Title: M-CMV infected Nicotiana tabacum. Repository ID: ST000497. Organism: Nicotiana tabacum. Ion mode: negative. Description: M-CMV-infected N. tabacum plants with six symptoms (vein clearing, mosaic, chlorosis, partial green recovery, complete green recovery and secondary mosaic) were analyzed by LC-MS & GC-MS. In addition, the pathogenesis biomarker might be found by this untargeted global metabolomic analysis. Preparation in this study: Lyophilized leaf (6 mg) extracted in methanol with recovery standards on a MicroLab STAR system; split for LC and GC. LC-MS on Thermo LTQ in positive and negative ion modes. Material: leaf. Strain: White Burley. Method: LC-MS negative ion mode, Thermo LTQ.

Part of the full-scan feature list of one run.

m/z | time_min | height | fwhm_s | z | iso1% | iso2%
357.2 | 3.85 | 4.4e3 | 2 | 1 | 23 | -
636.5 | 3.85 | 2.2e3 | 3 | 1 | 40 | -
236.5 | 3.85 | 9.5e2 | 4 | - | - | -
504.5 | 3.85 | 5.4e2 | 4 | - | - | -
867.3 | 3.85 | 5.4e2 | 8 | - | - | -
793.4 | 3.85 | 2.7e3 | 2 | 1 | 55 | -
325.2 | 3.85 | 2.0e3 | 3 | - | - | -
527.4 | 3.85 | 1.7e3 | 3 | 1 | 34 | -
632.4 | 3.85 | 1.6e3 | 3 | 1 | 39 | -
431.3 | 3.85 | 1.4e3 | 3 | - | - | -
257.3 | 3.85 | 1.2e3 | 4 | - | - | -
407.3 | 3.85 | 1.1e3 | 3 | - | - | -
488.7 | 3.85 | 9.8e2 | 4 | - | - | -
774.8 | 3.85 | 9.0e2 | 3 | - | - | -
434.4 | 3.85 | 8.6e2 | 4 | - | - | -
482.3 | 3.85 | 7.3e2 | 14 | - | - | -
513.3 | 3.85 | 6.5e2 | 7 | - | - | -
396.2 | 3.85 | 6.3e2 | 3 | - | - | -
540.9 | 3.85 | 5.3e2 | 4 | - | - | -
315.9 | 3.85 | 5.1e2 | 3 | - | - | -
739.1 | 3.86 | 4.1e3 | 2 | 1 | 53 | 19
391.3 | 3.86 | 3.3e3 | 3 | 1 | 34 | -
432.1 | 3.86 | 2.8e3 | 3 | 1 | 45 | -
412.8 | 3.86 | 2.6e3 | 2 | 1 | 25 | -
405.3 | 3.86 | 2.6e3 | 3 | - | - | -
415.1 | 3.86 | 2.3e3 | 2 | 1 | 27 | -
515.2 | 3.86 | 1.8e3 | 2 | 1 | 34 | -
429.3 | 3.86 | 1.4e3 | 3 | - | - | -
521.3 | 3.86 | 1.3e3 | 6 | 1 | 36 | -
463.2 | 3.86 | 7.8e2 | 4 | - | - | -
334.3 | 3.86 | 7.5e2 | 8 | - | - | -
497.2 | 3.86 | 7.1e2 | 4 | - | - | -
551.3 | 3.86 | 6.4e2 | 6 | - | - | -
453.3 | 3.87 | 4.5e3 | 3 | - | - | -
285.3 | 3.87 | 2.2e3 | 3 | - | - | -
368.5 | 3.87 | 2.1e3 | 5 | - | - | -
288.2 | 3.87 | 6.8e2 | 2 | - | - | -
613.4 | 3.87 | 5.6e2 | 5 | - | - | -
827.4 | 3.88 | 1.0e3 | 5 | - | - | -
671.3 | 3.88 | 6.5e2 | 6 | - | - | -
472.4 | 3.89 | 3.8e3 | 3 | 1 | 35 | 29
537.4 | 3.89 | 1.4e3 | 2 | - | - | -
206.3 | 3.89 | 1.1e3 | 4 | - | - | -
312.3 | 3.89 | 1.1e3 | 3 | - | - | -
356.4 | 3.89 | 9.6e2 | 2 | - | - | -
555.4 | 3.89 | 8.3e2 | 4 | - | - | -
333.2 | 3.89 | 6.3e2 | 13 | - | - | -
350.4 | 3.89 | 5.3e2 | 5 | - | - | -
597.4 | 3.89 | 5.3e2 | 5 | - | - | -
386.3 | 3.89 | 5.2e2 | 6 | - | - | -
347.0 | 3.89 | 5.1e2 | 5 | - | - | -
449.3 | 3.90 | 1.8e3 | 3 | - | - | -
465.3 | 3.90 | 8.6e2 | 15 | - | - | -
313.1 | 3.90 | 7.8e2 | 4 | - | - | -
595.1 | 3.90 | 5.7e2 | 7 | - | - | -
343.3 | 3.90 | 9.6e2 | 8 | - | - | -
315.1 | 3.90 | 9.3e2 | 4 | - | - | -
445.5 | 3.90 | 9.3e2 | 3 | - | - | -
828.3 | 3.90 | 8.4e2 | 4 | - | - | -
863.4 | 3.90 | 6.7e2 | 3 | - | - | -
659.4 | 3.90 | 5.2e2 | 11 | - | - | -
445.2 | 3.91 | 1.3e3 | 4 | - | - | -
271.2 | 3.91 | 7.5e2 | 6 | - | - | -
631.4 | 3.91 | 6.3e2 | 8 | - | - | -
250.3 | 3.92 | 1.9e3 | 13 | - | - | -
278.3 | 3.92 | 1.2e3 | 3 | - | - | -
297.2 | 3.92 | 1.2e3 | 25 | - | - | -
733.2 | 3.92 | 1.1e3 | 3 | 1 | 32 | -
272.8 | 3.92 | 9.8e2 | 9 | - | - | -
492.4 | 3.92 | 5.9e2 | 18 | - | - | -
470.4 | 3.93 | 2.3e3 | 3 | - | - | -
193.0 | 3.93 | 2.2e3 | 4 | - | - | -
277.2 | 3.93 | 2.1e3 | 3 | - | - | -
254.6 | 3.93 | 2.0e3 | 19 | - | - | -
906.3 | 3.93 | 1.3e3 | 5 | - | - | -
451.3 | 3.93 | 1.3e3 | 3 | 1 | 35 | -
467.3 | 3.93 | 1.1e3 | 6 | - | - | -
967.1 | 3.93 | 1.1e3 | 4 | - | - | -
382.3 | 3.93 | 7.6e2 | 2 | - | - | -
475.1 | 3.93 | 6.8e2 | 3 | - | - | -
365.1 | 3.93 | 6.3e2 | 5 | - | - | -
549.3 | 3.93 | 5.3e2 | 5 | - | - | -
679.0 | 3.93 | 5.1e2 | 5 | - | - | -
485.3 | 3.95 | 4.6e3 | 2 | 1 | 32 | -
803.3 | 3.95 | 4.2e3 | 3 | 1 | 47 | -
424.9 | 3.95 | 3.6e3 | 2 | - | - | -
201.2 | 3.95 | 2.5e3 | 3 | 1 | 24 | -
249.1 | 3.95 | 2.4e3 | 4 | - | - | -
487.3 | 3.95 | 2.0e3 | 3 | - | - | -
111.1 | 3.95 | 1.7e3 | 8 | - | - | -
221.0 | 3.95 | 1.6e3 | 8 | - | - | -
481.2 | 3.95 | 1.4e3 | 5 | - | - | -
468.4 | 3.95 | 1.0e3 | 12 | - | - | -
424.2 | 3.95 | 7.1e2 | 5 | - | - | -
613.4 | 3.95 | 6.6e2 | 5 | - | - | -
654.5 | 3.95 | 5.6e2 | 3 | - | - | -
440.8 | 3.95 | 5.5e2 | 4 | - | - | -
310.8 | 3.95 | 5.3e2 | 6 | - | - | -
601.4 | 3.96 | 3.5e3 | 2 | 1 | 32 | -
300.4 | 3.96 | 1.7e3 | 2 | - | - | -
834.8 | 3.96 | 1.2e3 | 5 | - | - | -
853.4 | 3.96 | 1.2e3 | 4 | 1 | 52 | -
237.0 | 3.96 | 9.0e2 | 14 | - | - | -
393.3 | 3.96 | 7.8e2 | 3 | - | - | -
496.8 | 3.96 | 6.1e2 | 6 | - | - | -
342.4 | 3.96 | 5.8e2 | 6 | - | - | -
659.0 | 3.96 | 2.3e3 | 4 | - | - | -
150.1 | 3.96 | 2.0e3 | 14 | - | - | -
641.3 | 3.96 | 1.1e3 | 3 | - | - | -
598.6 | 3.96 | 5.7e2 | 8 | - | - | -
837.4 | 3.97 | 2.2e3 | 4 | - | - | -
657.3 | 3.97 | 7.6e2 | 14 | - | - | -
818.3 | 3.98 | 3.6e3 | 18 | - | - | -
785.4 | 3.98 | 1.1e3 | 4 | 1 | 62 | -
841.3 | 3.99 | 2.4e3 | 2 | 1 | 57 | 28
409.4 | 3.99 | 2.1e3 | 3 | 1 | 20 | -
395.3 | 3.99 | 2.1e3 | 3 | - | - | -
533.4 | 3.99 | 1.8e3 | 4 | 1 | 41 | -
849.5 | 3.99 | 1.0e3 | 4 | - | - | -
867.5 | 3.99 | 7.7e2 | 2 | - | - | -
864.4 | 3.99 | 7.2e2 | 2 | - | - | -
886.5 | 3.99 | 6.5e2 | 4 | - | - | -
857.2 | 3.99 | 6.3e2 | 2 | 1 | 64 | -
289.2 | 3.99 | 5.9e2 | 4 | - | - | -
479.2 | 3.99 | 5.6e2 | 3 | - | - | -
443.2 | 3.99 | 5.5e2 | 9 | - | - | -
524.4 | 3.99 | 5.2e2 | 4 | - | - | -
901.4 | 3.99 | 5.2e2 | 4 | - | - | -
470.4 | 4.00 | 3.2e3 | 3 | 1 | 34 | -
824.7 | 4.00 | 1.1e3 | 4 | - | - | -
504.3 | 4.00 | 9.3e2 | 2 | - | - | -
432.2 | 4.00 | 8.2e2 | 3 | - | - | -
885.3 | 4.00 | 6.6e2 | 4 | - | - | -
879.6 | 4.00 | 6.3e2 | 5 | - | - | -
469.2 | 4.00 | 6.1e2 | 7 | - | - | -
499.4 | 4.00 | 5.1e2 | 4 | 1 | 49 | -
889.1 | 4.01 | 4.3e3 | 3 | 1 | 48 | -
90.2 | 4.01 | 2.4e3 | 6 | - | - | -
655.3 | 4.01 | 1.9e3 | 2 | 1 | 62 | -
817.6 | 4.01 | 9.1e2 | 8 | - | - | -
422.4 | 4.01 | 8.8e2 | 2 | - | - | -
576.5 | 4.01 | 8.6e2 | 4 | - | - | -
316.7 | 4.01 | 7.4e2 | 4 | - | - | -
419.3 | 4.01 | 6.8e2 | 9 | - | - | -
577.4 | 4.01 | 6.3e2 | 9 | - | - | -
280.2 | 4.01 | 6.1e2 | 4 | - | - | -
587.0 | 4.01 | 5.0e2 | 5 | - | - | -
254.5 | 4.02 | 1.4e3 | 5 | - | - | -
291.2 | 4.02 | 6.6e2 | 3 | - | - | -
981.3 | 4.02 | 6.1e2 | 6 | - | - | -
496.3 | 4.02 | 5.9e2 | 12 | - | - | -
621.4 | 4.02 | 5.7e2 | 16 | - | - | -
321.0 | 4.02 | 5.4e2 | 8 | - | - | -
391.3 | 4.03 | 1.6e3 | 3 | 1 | 38 | -
434.2 | 4.03 | 1.1e3 | 3 | - | - | -
393.3 | 4.03 | 9.7e2 | 3 | - | - | -
477.3 | 4.03 | 8.7e2 | 10 | - | - | -
407.2 | 4.03 | 8.2e2 | 6 | - | - | -
394.4 | 4.03 | 6.0e2 | 2 | - | - | -
561.2 | 4.03 | 5.5e2 | 2 | - | - | -
451.3 | 4.04 | 1.4e3 | 3 | - | - | -
417.1 | 4.04 | 1.3e3 | 2 | 1 | 34 | -
835.5 | 4.04 | 1.3e3 | 3 | 1 | 34 | -
450.4 | 4.04 | 7.7e2 | 11 | - | - | -
673.3 | 4.04 | 6.9e2 | 11 | - | - | -
377.2 | 4.04 | 6.0e2 | 9 | - | - | -
852.4 | 4.05 | 1.1e3 | 3 | - | - | -
263.1 | 4.05 | 7.7e2 | 3 | - | - | -
431.2 | 4.05 | 7.7e2 | 3 | - | - | -
863.5 | 4.05 | 6.6e2 | 1 | - | - | -
335.0 | 4.05 | 5.8e2 | 4 | - | - | -
478.3 | 4.05 | 5.6e2 | 9 | - | - | -
517.3 | 4.06 | 3.2e3 | 2 | 1 | 25 | -
837.4 | 4.06 | 1.5e3 | 3 | - | - | -
456.9 | 4.06 | 1.0e3 | 1 | - | - | -
491.3 | 4.06 | 9.5e2 | 6 | - | - | -
564.4 | 4.06 | 9.3e2 | 2 | - | - | -
178.2 | 4.06 | 8.7e2 | 11 | - | - | -
237.1 | 4.06 | 7.7e2 | 6 | - | - | -
339.1 | 4.06 | 7.6e2 | 4 | - | - | -
399.2 | 4.06 | 7.0e2 | 8 | - | - | -
849.2 | 4.06 | 6.3e2 | 2 | - | - | -
690.6 | 4.06 | 6.2e2 | 5 | - | - | -
565.4 | 4.06 | 6.1e2 | 2 | - | - | -
539.5 | 4.06 | 5.7e2 | 3 | - | - | -
265.1 | 4.06 | 4.3e3 | 2 | - | - | -
285.2 | 4.06 | 3.6e3 | 2 | 1 | 26 | 13
349.0 | 4.06 | 9.2e2 | 2 | - | - | -
599.3 | 4.06 | 8.3e2 | 3 | 1 | 51 | -
428.6 | 4.06 | 5.4e2 | 3 | - | - | -
403.3 | 4.06 | 5.4e2 | 5 | - | - | -
792.5 | 4.06 | 5.1e2 | 3 | 1 | 41 | -
264.4 | 4.07 | 2.0e3 | 4 | - | - | -
357.2 | 4.07 | 1.8e3 | 2 | - | - | -
281.9 | 4.07 | 1.5e3 | 2 | - | - | -
273.0 | 4.07 | 1.2e3 | 3 | - | - | -
340.3 | 4.07 | 1.0e3 | 3 | - | - | -
305.2 | 4.07 | 8.8e2 | 5 | - | - | -
348.2 | 4.07 | 8.6e2 | 3 | - | - | -
651.3 | 4.07 | 7.7e2 | 3 | - | - | -
